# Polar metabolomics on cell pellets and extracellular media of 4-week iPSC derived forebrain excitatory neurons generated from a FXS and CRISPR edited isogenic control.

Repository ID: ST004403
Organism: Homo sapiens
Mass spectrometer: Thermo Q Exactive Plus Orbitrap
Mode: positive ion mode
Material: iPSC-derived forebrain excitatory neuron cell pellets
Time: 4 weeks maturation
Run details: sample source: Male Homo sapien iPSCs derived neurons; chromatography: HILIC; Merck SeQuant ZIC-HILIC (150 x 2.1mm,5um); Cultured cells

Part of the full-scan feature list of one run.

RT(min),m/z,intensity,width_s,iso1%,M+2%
7.54,166.046,4.8e4,17,-,-
7.57,310.113,3.4e5,14,19,-
7.57,89.108,1.2e5,16,-,-
7.57,125.038,1.2e5,14,-,-
7.57,89.071,1.0e5,55,-,-
7.57,280.169,8.1e4,7,-,-
7.57,154.134,7.5e4,48,-,-
7.57,436.342,6.9e4,12,-,-
7.57,405.200,5.9e4,10,-,-
7.57,187.144,5.3e4,12,-,-
7.59,332.095,4.1e5,12,-,-
7.59,126.055,2.4e5,48,-,-
7.59,260.172,2.3e5,10,-,-
7.59,142.134,1.9e5,30,-,-
7.59,455.186,1.8e5,10,-,-
7.59,180.003,1.7e5,10,-,-
7.59,170.093,1.3e5,17,-,-
7.59,437.070,1.3e5,16,-,-
7.59,445.165,1.1e5,7,-,-
7.59,162.076,9.9e4,30,-,-
7.59,387.019,9.5e4,13,-,-
7.59,176.092,8.8e4,52,-,-
7.59,100.040,8.4e4,50,-,-
7.59,365.207,6.5e4,35,-,-
7.59,81.070,5.6e4,9,-,-
7.62,305.070,5.6e5,11,-,-
7.62,286.140,4.9e5,9,-,-
7.62,184.181,2.9e5,65,-,-
7.62,260.072,2.7e5,11,-,-
7.62,283.075,2.4e5,9,-,-
7.62,190.108,2.4e5,36,-,-
7.62,406.132,2.3e5,14,-,-
7.62,381.153,1.8e5,7,-,-
7.62,299.053,1.7e5,7,-,-
7.62,354.077,1.5e5,10,-,-
7.62,228.232,1.5e5,55,-,-
7.62,96.045,1.5e5,58,-,-
7.62,193.095,1.5e5,7,-,-
7.62,381.079,1.0e5,6,-,-
7.62,191.103,8.0e4,7,-,-
7.62,165.068,6.4e4,10,-,-
7.64,341.174,5.8e5,7,-,-
7.64,148.097,3.1e5,60,-,-
7.64,402.133,3.0e5,10,-,-
7.64,198.043,2.7e5,11,-,-
7.64,424.115,2.5e5,9,-,-
7.64,172.116,2.5e5,45,-,-
7.64,582.273,2.4e5,16,-,-
7.64,401.214,1.8e5,9,-,-
7.64,291.640,1.7e5,6,-,-
7.64,185.963,1.6e5,7,-,-
7.64,217.067,1.2e5,6,-,-
7.64,332.112,1.2e5,6,-,-
7.64,261.086,1.1e5,7,-,-
7.64,173.041,1.1e5,6,-,-
7.64,144.138,9.9e4,52,-,-
7.64,168.069,9.3e4,7,-,-
7.64,182.093,9.0e4,20,-,-
7.66,142.048,6.3e5,9,-,-
7.66,115.087,3.5e5,11,-,-
7.66,230.045,3.2e5,10,-,-
7.66,217.062,3.1e5,9,-,-
7.66,241.030,1.6e5,11,-,-
7.66,206.139,1.5e5,20,-,-
7.69,214.067,7.0e5,11,-,-
7.69,380.151,6.3e5,10,-,-
7.69,121.063,6.1e5,9,-,-
7.69,98.060,5.8e5,11,-,-
7.69,194.085,5.6e5,11,-,-
7.69,143.082,5.5e5,9,-,-
7.69,124.079,5.1e5,9,-,-
7.69,600.283,2.7e5,13,-,-
7.71,399.137,4.6e5,7,-,-
7.71,258.242,1.4e5,7,-,-
7.73,221.019,5.5e5,17,-,-
7.73,258.141,2.5e5,9,-,-
7.76,421.132,7.3e5,7,-,-
7.78,125.000,7.1e5,16,-,-
7.78,269.095,7.0e5,11,-,-
7.78,469.198,4.9e5,23,-,-
7.78,170.033,4.7e5,7,-,-
7.81,463.181,4.0e5,9,-,-
7.85,87.056,5.9e5,13,-,-
7.85,397.646,5.5e5,13,-,-
7.88,178.123,4.4e5,19,-,-
7.88,131.342,4.4e5,13,-,-
7.90,297.069,7.1e5,6,-,-
7.92,361.087,6.6e5,16,-,-
7.92,73.077,3.9e5,11,-,-
7.97,298.064,3.7e5,6,-,-
8.00,146.980,5.6e5,33,-,-
8.00,491.180,3.0e5,7,-,-
8.00,427.088,2.3e5,7,-,-
8.00,130.059,2.1e5,14,-,-
8.00,115.064,1.8e5,9,-,-
8.02,170.058,6.6e5,14,-,-
8.02,217.130,4.7e5,7,-,-
8.04,149.023,3.9e5,16,-,-
8.04,174.128,2.7e5,33,-,-
8.04,130.039,1.8e5,13,-,-
